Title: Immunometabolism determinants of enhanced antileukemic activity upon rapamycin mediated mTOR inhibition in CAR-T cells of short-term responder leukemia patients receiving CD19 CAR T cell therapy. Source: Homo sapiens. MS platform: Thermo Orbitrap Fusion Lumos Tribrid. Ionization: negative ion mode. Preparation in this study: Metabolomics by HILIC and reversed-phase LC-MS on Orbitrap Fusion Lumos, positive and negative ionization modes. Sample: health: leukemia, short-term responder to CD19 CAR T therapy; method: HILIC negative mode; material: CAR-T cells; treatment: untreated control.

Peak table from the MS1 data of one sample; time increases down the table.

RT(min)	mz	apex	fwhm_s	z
4.34	136.0074	4.8e4	22	-
4.34	162.9339	4.6e4	54	-
4.36	300.9682	6.6e4	48	-
4.36	105.0172	6.6e4	59	-
4.38	287.9698	6.3e4	6	-
4.38	288.0097	6.0e4	8	-
4.38	276.9318	5.1e4	48	-
4.39	158.9465	7.1e4	23	-
4.39	150.0421	5.5e4	99	-
4.42	114.9205	5.4e4	9	-
4.42	237.9165	4.4e4	44	-
4.43	204.9424	9.7e4	52	-
4.43	222.9010	4.2e4	38	-
4.45	258.9211	5.9e4	44	-
4.45	288.0292	4.4e4	4	-
4.46	98.9756	4.5e4	14	-
4.48	287.9794	2.3e5	40	-
4.48	135.9710	9.1e4	174	-
4.48	256.9611	8.1e4	92	-
4.48	229.9696	7.4e4	70	-
4.49	198.9543	1.6e5	51	-
4.49	161.9357	1.6e5	60	-
4.49	142.9249	6.1e4	43	-
4.49	114.9204	4.9e4	5	-
4.50	197.9580	4.5e4	44	-
4.50	149.0244	5.0e4	133	-
4.50	174.9642	5.0e4	46	-
4.52	116.9336	1.2e5	17	-
4.52	351.2206	4.2e4	98	-
4.52	341.1794	4.2e4	84	-
4.53	180.0383	1.3e5	63	-
4.53	222.9905	4.3e4	47	-
4.54	156.9909	1.1e5	199	-
4.54	207.0615	5.8e4	33	-
4.54	122.9795	5.2e4	23	-
4.54	203.9460	4.9e4	51	-
4.56	158.9466	6.8e4	19	-
4.57	204.0870	1.9e5	39	-
4.57	307.9471	5.2e4	55	-
4.58	114.9204	4.4e4	6	-
4.60	287.9698	6.0e4	6	-
4.61	180.0422	5.8e4	33	-
4.64	140.9863	2.0e5	33	-
4.64	122.9807	5.2e4	14	-
4.65	114.9206	4.7e4	5	-
4.68	158.9313	5.3e4	4	-
4.72	116.9335	1.1e5	9	-
4.72	86.0248	8.3e4	66	-
4.73	114.9200	5.0e4	7	-
4.74	398.0341	4.6e4	36	-
4.76	761.5826	8.3e4	174	-
4.76	288.0240	5.2e4	29	-
4.78	114.9205	4.7e4	8	-
4.84	158.9466	6.2e4	13	-
4.85	116.9336	1.2e5	9	-
4.90	127.0513	5.9e4	32	-
4.91	288.0096	7.5e4	7	-
4.92	148.0405	5.6e4	99	-
4.94	114.9203	5.9e4	9	-
4.95	117.0557	2.7e5	45	-
4.95	116.9335	1.0e5	6	-
4.96	127.0765	4.1e4	175	-
4.97	112.9822	1.1e5	2	-
4.97	112.0041	7.0e4	63	-
4.97	116.9249	5.4e4	9	-
4.97	288.0240	4.8e4	78	-
4.99	122.0883	1.1e5	5	-
4.99	112.9895	1.0e5	15	-
4.99	122.9806	6.5e4	21	-
5.00	121.0507	2.0e5	13	-
5.00	112.9897	1.4e5	10	-
5.01	181.0718	3.7e5	13	1
5.01	116.9307	4.9e4	3	-
5.06	288.9885	1.0e5	6	-
5.06	112.9812	8.7e4	3	-
5.07	182.9849	8.4e4	5	-
5.08	122.0799	6.7e4	4	-
5.08	122.0787	6.5e4	39	-
5.12	116.9336	8.5e4	2	-
5.12	236.0963	4.8e4	23	-
5.12	225.0077	4.2e4	76	-
5.13	287.9697	7.2e4	16	-
5.15	775.5489	1.8e5	17	-
5.15	120.0569	1.4e5	36	-
5.16	179.0544	1.7e5	34	-
5.16	112.9894	1.0e5	17	-
5.16	158.9467	4.5e4	5	-
5.17	112.9896	9.4e4	28	-
5.17	116.9338	8.7e4	8	-
5.17	122.9797	5.9e4	12	-
5.19	115.0401	3.6e5	3	1
5.19	134.0611	1.0e5	32	-
5.19	122.9798	6.6e4	13	-
5.19	172.9914	4.4e4	29	-
5.20	774.5453	3.5e5	17	-
5.20	136.0404	4.4e4	57	-
5.22	772.5301	1.7e5	15	1
5.22	288.9885	9.9e4	3	-
5.22	122.9805	5.7e4	14	-
5.22	298.0471	4.4e4	184	-
5.25	287.9794	2.7e5	25	-
5.26	780.5875	4.7e4	10	-
5.27	751.5487	4.6e5	17	-
5.27	778.5755	1.6e5	22	-
5.27	122.0902	9.3e4	3	-
5.27	116.9339	8.3e4	6	-
5.27	122.9800	5.6e4	11	-
5.27	147.0121	4.5e4	58	-
5.29	79.9574	4.0e5	138	-
5.29	87.0088	3.6e5	5	-
5.29	124.9715	3.3e5	117	-
5.32	752.5569	1.7e5	33	-
5.32	760.5297	5.2e4	14	-
5.33	776.5604	3.5e5	19	1
5.33	779.5794	7.9e4	22	-
5.34	121.0778	2.8e5	54	-
5.34	200.0564	4.7e4	13	-
5.36	95.0251	1.9e5	93	-
5.36	122.0788	7.8e4	11	-
5.36	167.0378	4.8e4	148	-
5.37	153.9816	8.4e4	29	-
5.38	116.9339	8.5e4	3	-
5.39	306.0580	2.2e5	10	-
5.39	123.9751	6.3e4	104	-
5.39	245.0779	5.5e4	10	-
5.39	112.9801	5.3e4	3	-
5.40	112.0517	4.7e5	14	-
5.40	87.0088	4.7e5	6	1
5.40	279.0390	3.0e5	12	1
5.40	303.0834	1.8e5	12	-
5.40	736.5300	1.1e5	16	1
5.40	140.0353	4.1e4	27	-
5.41	366.1536	3.4e5	10	1
5.42	110.0248	1.1e5	19	-
5.42	357.0554	4.8e4	11	-
5.42	367.0453	4.1e4	9	-
5.43	747.5179	2.4e5	13	-
5.44	87.0088	4.9e5	2	-
5.44	122.9796	5.7e4	17	-
5.46	121.0778	3.4e5	8	-
5.46	122.0789	9.9e4	19	-
5.46	287.9698	6.1e4	6	-
5.46	260.1189	5.2e4	38	-
5.47	287.9794	2.4e5	31	-
5.48	115.0401	4.2e5	25	1
5.49	121.0302	3.4e5	4	-
5.49	123.9791	1.7e5	103	-
5.49	313.1275	8.7e4	33	-
5.50	326.1107	4.3e5	14	1
5.50	160.9375	7.3e4	13	-
5.51	290.0369	3.8e5	41	1
5.51	266.0895	1.4e5	13	-
5.51	302.0660	5.7e4	15	-
5.51	389.1811	5.6e4	20	-
5.52	121.0778	3.4e5	3	-
5.52	122.0879	1.5e5	15	-
5.52	351.0646	1.5e5	36	-
5.52	288.0096	6.4e4	7	-
5.52	300.1318	4.2e4	61	-
5.53	135.0505	5.0e4	16	-
5.54	124.0882	1.5e5	30	-
5.56	122.0892	1.4e5	17	-
5.59	124.9799	6.6e4	104	-
5.60	122.0905	9.9e4	8	-
5.60	135.0230	6.7e4	7	-
5.61	753.5631	5.4e4	40	-
5.62	92.0254	4.3e5	5	-
5.62	116.9341	8.7e4	17	-
5.62	288.0291	4.1e4	6	-
5.63	287.9698	6.0e4	13	-
5.64	135.0258	9.0e4	9	-
5.65	303.9907	6.6e4	9	-
5.65	246.9843	4.2e4	56	-
5.65	407.1690	4.1e4	39	-
5.66	140.9863	3.2e5	66	-
5.66	258.1224	6.2e4	10	-
5.67	92.0254	4.9e5	3	-
5.67	217.0342	1.0e5	13	-
5.67	171.0079	5.7e4	13	-
5.67	223.9640	4.1e4	13	-
5.68	792.5542	8.1e4	12	1
5.68	232.9298	4.5e4	12	-
5.69	122.0790	7.9e4	21	-
5.69	122.9705	4.5e4	16	-
5.70	92.0254	4.7e5	5	-
5.70	136.0282	2.5e5	12	-
5.70	135.0387	8.8e4	13	-
5.71	135.0357	1.0e5	13	-
5.73	236.0963	4.1e4	24	-
5.75	112.9897	1.1e5	34	-
5.76	122.9798	6.3e4	19	-
5.78	728.5609	1.1e5	18	1
5.78	726.5449	1.0e5	18	1
5.79	790.5403	1.6e5	16	1
5.79	122.9795	6.3e4	23	-
5.79	788.5252	5.3e4	17	-
5.80	200.0023	1.1e5	27	-
5.80	795.5772	5.9e4	18	-
5.80	776.5821	4.1e4	9	-
5.82	140.9863	3.0e5	18	-
5.83	725.5335	6.2e4	13	-
5.84	341.9661	1.2e5	128	-
5.85	114.9204	4.9e4	11	-
5.86	122.0893	5.3e4	15	-
5.87	112.9898	9.8e4	25	-
5.87	116.9340	8.7e4	10	-
5.87	122.9799	5.8e4	32	-
5.88	213.1860	4.4e4	223	-
5.89	794.5751	1.5e5	17	-
5.89	778.5980	1.3e5	12	1
5.91	129.0557	3.8e5	112	-
5.91	123.0200	7.0e4	62	-
5.92	96.0091	5.2e4	105	-
5.92	226.0124	8.2e4	45	-
5.92	72.0091	7.7e4	59	-
5.93	144.0302	1.7e5	58	-
5.93	790.5616	1.3e5	15	1
5.94	764.5250	2.0e5	16	1
5.94	253.0314	5.3e4	49	-
5.94	257.1031	4.3e4	180	-
5.96	700.5296	3.8e5	18	1
5.96	698.5144	4.8e4	17	-
5.96	114.9205	4.3e4	3	-
5.96	122.9705	4.1e4	8	-
5.99	228.0095	4.1e4	23	-
6.03	116.9340	9.5e4	9	-
6.03	762.5089	7.6e4	13	1
6.03	122.9810	5.5e4	18	-
6.03	205.0288	4.4e4	43	-
6.06	165.0768	1.2e5	17	-
6.06	778.5612	7.8e4	13	-
6.06	666.4514	4.2e4	12	-
6.07	135.0451	7.7e4	104	-
6.07	112.9808	6.1e4	10	-
6.08	140.9864	3.0e5	40	-
6.09	179.9973	1.7e5	29	-
6.09	116.9339	9.7e4	4	-
6.09	315.1450	4.1e4	20	-
6.12	770.5695	1.1e5	18	-
6.13	112.9895	1.4e5	24	-
6.13	750.5671	7.2e4	11	-
6.13	122.9802	6.1e4	21	-
6.13	158.9467	5.2e4	25	-
6.13	247.8429	5.1e4	45	-
6.16	235.0758	2.0e5	28	-
6.16	738.5090	1.3e5	14	1
6.16	152.0023	5.5e4	29	-
6.16	114.9206	4.8e4	6	-
6.16	111.0452	4.3e4	107	-
6.17	768.5532	3.1e5	31	1
6.17	116.9338	9.2e4	7	-
6.17	339.3269	4.5e4	103	-
6.17	238.9129	4.3e4	58	-
6.17	215.0020	4.2e4	53	-
6.19	764.5460	1.8e5	10	1
6.19	771.5738	5.9e4	11	1
6.20	262.0867	2.4e5	29	-
6.20	128.0353	1.1e5	26	-
6.20	288.0093	8.8e4	25	-
6.21	112.9900	1.1e5	24	-
6.23	160.9356	3.5e5	71	-
6.23	112.9809	5.5e4	6	-
6.23	329.1523	4.3e4	58	-
6.24	158.9468	5.1e4	11	-
6.26	112.9900	1.0e5	9	-
6.26	234.1581	4.4e4	195	-
6.28	703.5485	4.2e4	31	-
6.29	287.9793	2.5e5	70	-
6.29	114.9206	5.0e4	5	-
6.29	452.4112	4.3e4	17	-
6.30	112.9899	9.7e4	11	-
6.31	114.9205	4.4e4	5	-
6.32	674.5140	4.8e4	14	-
6.35	161.9356	4.8e4	68	-
6.36	116.9339	9.5e4	7	-
6.41	745.5595	5.1e5	19	1
6.41	740.5249	1.1e5	18	1
6.42	381.3740	4.1e4	108	-
6.43	702.5440	8.7e4	37	-
6.43	114.9205	4.5e4	12	-
6.44	158.9468	4.4e4	22	-
6.45	356.1716	8.6e4	78	-
6.45	288.0239	4.7e4	49	-
6.46	290.9687	3.1e5	75	-
6.46	743.5436	2.7e5	19	-
6.46	379.2522	1.1e5	69	-
6.46	730.5404	8.7e4	14	-
6.46	242.9948	5.8e4	74	-
6.46	298.2468	5.5e4	80	-
6.47	255.9681	1.7e5	34	-
6.50	169.0118	9.6e4	35	-
6.50	171.9864	4.3e4	37	-
6.52	293.1953	4.1e4	116	-
6.54	288.0094	8.3e4	18	-
6.54	283.2828	4.3e4	34	-
6.54	278.1848	4.2e4	88	-
6.55	116.9340	9.9e4	19	-
6.56	88.0151	5.1e4	107	-
6.56	172.0979	4.1e4	93	-
6.57	337.3114	4.6e4	177	-
6.59	237.0617	8.6e4	49	-
6.59	291.9699	4.9e4	64	-
6.61	134.8947	1.1e5	60	-
6.61	136.8917	4.3e4	50	-
6.62	103.0401	2.4e5	52	-
6.63	714.5092	5.8e4	20	-
6.64	170.9969	7.7e4	35	-
6.64	247.8430	4.3e4	33	-
6.67	716.5247	4.7e5	21	1
6.67	719.5426	4.8e4	18	-
6.67	212.0023	4.7e4	36	-
6.67	253.0314	4.1e4	6	-
6.68	198.9543	5.2e4	69	-
6.69	718.5379	1.3e5	13	-
6.69	283.1917	4.8e4	98	-
6.71	215.0020	8.4e4	36	-
6.71	271.1915	4.2e4	93	-
6.73	405.2681	4.6e4	89	-
6.75	112.0039	4.2e4	24	-
6.77	142.0203	1.1e5	109	-
6.77	116.9339	9.4e4	10	-
6.78	229.1083	5.2e4	268	-
6.78	87.0112	5.0e4	5	-
6.78	222.0772	4.2e4	209	-
6.79	171.0775	1.6e5	90	-
6.79	217.1081	4.1e4	99	-
6.81	112.9809	7.5e4	5	-
6.81	265.0566	5.8e4	39	-
6.81	327.1636	5.1e4	55	-
6.83	285.8879	6.1e4	64	-
6.83	126.0560	4.2e4	227	-
6.84	263.9399	3.5e5	87	1
6.85	265.0749	2.3e5	111	-
6.85	341.2698	5.6e4	79	-
6.85	688.4933	4.2e4	17	-
6.88	114.9206	5.1e4	41	-
6.88	156.0052	5.0e4	104	-
6.88	78.9591	4.4e4	53	-
6.88	341.1793	4.1e4	55	-
6.88	201.9061	4.4e4	83	-
6.89	236.0964	7.2e4	64	-
6.89	215.1652	4.7e4	37	-
6.89	372.9720	4.2e4	55	-
6.89	311.2230	4.1e4	63	-
6.90	267.0905	1.6e5	115	-
6.90	375.1791	1.1e5	47	-
6.90	337.2363	9.1e4	48	-
6.90	268.1303	8.0e4	84	-
6.90	323.9612	7.4e4	71	-
6.90	369.9974	5.7e4	81	-
6.90	471.2239	5.4e4	30	-
6.90	485.0003	5.3e4	89	-
6.90	345.9999	5.2e4	37	-
6.90	277.1446	4.4e4	103	-
6.90	186.0772	4.1e4	56	-
6.90	113.0357	4.1e4	161	-
6.91	256.9611	9.1e4	45	-
6.91	690.5090	5.2e4	14	-
6.91	351.2205	5.2e4	84	-
6.91	325.1663	4.6e4	113	-
6.92	126.9050	4.7e4	92	-
6.93	241.9963	1.3e5	87	-
6.93	209.0455	9.4e4	28	-
6.93	120.0204	6.2e4	100	-
6.93	254.9610	5.6e4	27	-
6.93	341.1963	4.5e4	77	-
6.94	220.1468	1.8e5	337	-
6.94	232.9247	1.2e5	59	-
6.94	143.9914	1.2e5	84	-
6.94	144.0666	5.2e4	103	-
6.94	216.8538	4.1e4	16	-
6.95	237.1088	1.1e5	329	-
6.95	180.0417	4.9e4	116	-
6.95	232.9792	4.1e4	8	-
6.95	224.0929	4.1e4	80	-
6.96	154.0986	1.4e5	304	-
6.96	285.9790	1.2e5	47	-
6.96	283.2460	4.6e4	199	-
6.96	212.8347	4.4e4	46	-
6.97	119.9470	9.1e4	77	-
6.97	378.1536	4.8e4	39	-
6.97	215.0144	1.9e5	80	-
6.97	365.2674	1.5e5	59	-
6.97	295.0853	5.6e4	79	-
6.97	190.0369	4.8e4	43	-
6.97	213.0768	4.8e4	356	-
6.97	225.1497	4.3e4	66	-
6.97	137.0276	4.2e4	78	-
6.97	270.2156	4.2e4	66	-
6.98	295.1298	4.3e4	56	-
6.99	116.9725	9.1e4	55	-
7.00	242.1035	7.7e4	98	-
7.02	129.0193	3.9e5	64	-
7.02	109.0408	1.6e5	83	-
7.02	116.9342	1.2e5	4	-
7.02	120.0166	7.7e4	88	-
7.02	217.0119	4.6e4	86	-
7.02	187.1340	4.1e4	110	-
7.03	157.0619	4.0e5	30	-
7.03	221.0307	7.3e4	126	-
